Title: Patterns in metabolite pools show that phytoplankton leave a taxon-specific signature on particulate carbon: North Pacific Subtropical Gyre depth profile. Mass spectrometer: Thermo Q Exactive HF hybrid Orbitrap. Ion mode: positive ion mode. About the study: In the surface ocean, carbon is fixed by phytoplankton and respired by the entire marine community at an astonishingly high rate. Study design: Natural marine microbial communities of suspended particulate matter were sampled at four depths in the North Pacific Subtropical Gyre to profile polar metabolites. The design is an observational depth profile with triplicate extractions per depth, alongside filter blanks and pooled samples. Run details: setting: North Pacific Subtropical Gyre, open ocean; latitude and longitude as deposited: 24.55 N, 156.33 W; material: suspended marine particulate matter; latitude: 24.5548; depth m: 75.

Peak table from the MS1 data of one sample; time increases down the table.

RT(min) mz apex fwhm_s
2.57 189.149 1.6e5 1
2.57 295.166 1.4e5 5
2.57 171.102 8.7e4 4
2.57 248.051 7.7e4 142
2.57 273.127 6.2e4 112
2.57 141.055 5.4e4 10
2.57 148.080 4.6e4 15
2.57 245.186 2.9e5 6
2.57 142.052 8.9e4 6
2.57 187.133 7.6e4 2
2.57 133.975 5.2e4 5
2.57 196.126 5.0e4 9
2.58 214.115 7.2e4 19
2.59 99.014 6.3e4 16
2.60 290.160 3.6e5 4
2.61 111.045 3.3e5 1
2.61 115.039 1.6e5 2
2.61 109.029 1.5e5 2
2.61 171.102 6.5e4 3
2.65 130.069 6.8e4 134
2.66 94.546 2.5e5 4
2.66 180.575 6.4e4 7
2.67 151.112 8.2e4 15
2.67 171.102 6.6e4 2
2.67 135.081 5.3e4 65
2.68 371.197 9.8e4 5
2.70 370.695 3.1e5 5
2.70 292.130 6.0e4 5
2.71 111.045 4.1e5 1
2.71 145.050 2.4e5 3
2.71 169.123 2.0e5 19
2.71 123.117 1.6e5 6
2.71 107.086 9.4e4 15
2.71 141.055 7.9e4 2
2.71 171.102 6.6e4 5
2.71 173.118 5.6e4 7
2.71 138.055 5.1e4 4
2.71 199.097 5.0e4 6
2.71 175.097 4.6e4 2
2.71 194.060 4.5e4 3
2.72 91.051 1.6e5 148
2.72 120.981 5.9e4 2
2.72 137.065 5.1e4 5
2.72 115.039 1.6e5 3
2.72 109.029 1.5e5 3
2.72 144.138 4.8e4 23
2.73 287.190 5.0e4 3
2.73 371.102 6.9e5 86
2.73 303.142 2.7e5 3
2.73 298.186 1.8e5 4
2.73 281.160 1.6e5 4
2.73 326.218 1.4e5 4
2.74 142.052 7.6e4 9
2.74 154.061 5.3e4 24
2.74 99.014 6.0e4 2
2.75 190.119 4.5e4 60
2.76 94.546 2.2e5 11
2.76 444.163 8.7e4 5
2.76 141.047 3.5e5 2
2.76 106.050 2.7e5 142
2.76 339.165 6.6e4 7
2.76 238.130 5.2e4 17
2.76 90.508 5.0e4 3
2.76 120.085 4.7e4 69
2.77 113.071 6.6e5 176
2.77 172.108 2.8e5 147
2.77 361.147 2.7e5 7
2.77 145.097 2.0e5 143
2.77 246.955 7.7e4 10
2.77 221.942 6.6e4 8
2.77 229.155 6.2e4 7
2.77 160.072 5.1e4 84
2.77 623.304 4.6e4 5
2.77 187.119 4.6e4 25
2.77 356.192 2.5e5 6
2.77 167.999 2.5e5 5
2.77 185.965 2.2e5 5
2.77 226.975 1.4e5 10
2.77 384.223 1.4e5 7
2.77 99.513 1.4e5 10
2.77 244.958 1.3e5 4
2.77 161.092 8.0e4 138
2.77 187.962 7.5e4 8
2.77 203.931 5.8e4 4
2.77 114.965 5.5e4 14
2.78 170.985 1.3e5 12
2.78 117.960 7.4e4 8
2.78 100.511 6.4e4 11
2.78 98.014 5.8e4 29
2.78 129.979 5.7e4 15
2.78 130.534 5.6e4 16
2.78 132.531 5.0e4 16
2.78 166.991 4.9e4 9
2.78 226.013 4.9e4 8
2.78 140.951 4.7e4 4
2.78 262.119 6.6e4 5
2.79 111.522 8.2e4 13
2.79 99.014 7.4e4 3
2.79 226.992 7.6e4 8
2.79 214.115 7.3e4 14
2.79 197.048 6.1e4 10
2.79 222.758 4.7e4 122
2.79 371.228 4.6e4 2
2.80 111.045 5.0e5 1
2.80 159.969 4.4e5 17
2.80 145.050 4.4e5 1
2.80 180.990 2.5e5 13
2.80 109.029 2.5e5 1
2.80 115.039 2.3e5 1
2.80 129.055 2.2e5 2
2.80 141.066 1.2e5 130
2.80 388.255 1.1e5 4
2.80 189.149 1.0e5 3
2.80 183.986 8.6e4 11
2.80 196.126 8.4e4 3
2.80 142.052 7.7e4 3
2.80 170.961 5.4e4 45
2.80 111.985 5.3e4 17
2.80 209.154 5.0e4 10
2.80 153.055 4.7e4 3
2.81 448.351 9.4e4 172
2.81 149.941 8.1e4 13
2.81 184.540 8.1e4 7
2.81 255.232 6.5e4 152
2.81 231.970 5.3e4 7
2.81 94.546 2.1e5 28
2.81 372.101 1.5e5 64
2.81 295.166 9.4e4 4
2.81 214.064 7.5e4 39
2.81 175.535 6.9e4 13
2.81 200.992 5.5e4 50
2.82 377.179 1.5e5 7
2.82 372.223 1.4e5 7
2.82 155.988 4.7e4 6
2.82 216.097 2.1e5 29
2.82 119.046 6.3e4 125
2.83 400.255 6.7e4 6
2.83 155.093 1.4e5 163
2.83 142.051 7.1e4 3
2.84 94.547 1.4e5 21
2.84 97.515 8.1e4 15
2.84 141.959 4.9e5 17
2.84 174.954 2.9e5 26
2.84 111.969 1.6e5 12
2.84 99.014 8.3e4 3
2.84 133.975 6.3e4 14
2.84 200.996 5.6e4 14
2.84 215.983 4.8e4 13
2.85 131.045 1.5e5 158
2.85 186.088 1.3e5 138
2.85 180.574 6.1e4 9
2.85 213.283 5.1e4 5
2.87 145.050 6.4e5 1
2.87 129.055 5.0e5 1
2.87 115.039 4.8e5 1
2.87 113.024 3.7e5 1
2.87 141.055 2.2e5 2
2.87 159.011 2.2e5 2
2.87 200.038 1.9e5 2
2.87 126.055 1.7e5 1
2.87 97.029 8.5e4 7
2.87 171.102 7.0e4 8
2.87 151.076 6.0e4 16
2.87 113.097 5.4e4 16
2.87 138.055 5.2e4 4
2.87 123.081 5.0e4 56
2.87 121.102 4.7e4 12
2.87 165.091 4.6e4 8
2.87 156.966 4.8e4 41
2.88 355.197 7.4e4 7
2.88 213.160 5.2e4 146
2.89 179.093 5.6e5 156
2.89 100.040 4.1e5 146
2.89 182.093 5.4e4 122
2.89 297.083 5.1e4 94
2.89 159.077 1.0e5 138
2.89 142.051 5.6e4 7
2.90 156.077 2.2e5 164
2.90 345.145 6.8e4 5
2.90 402.234 4.7e4 2
2.91 180.575 5.5e4 7
2.91 321.519 4.7e4 6
2.92 171.102 8.5e4 2
2.93 133.097 4.0e5 140
2.93 116.082 3.4e5 158
2.93 133.061 3.0e5 144
2.93 125.071 2.4e5 156
2.93 135.077 2.3e5 152
2.93 168.113 1.1e5 153
2.93 100.064 8.9e4 25
2.93 143.101 5.6e4 141
2.93 147.077 7.6e5 125
2.93 144.113 3.8e5 156
2.93 103.051 3.3e5 180
2.93 154.098 1.4e5 167
2.93 102.067 1.2e5 154
2.93 146.093 1.0e5 76
2.93 339.165 7.8e4 7
2.93 159.113 6.7e4 146
2.93 170.129 6.6e4 84
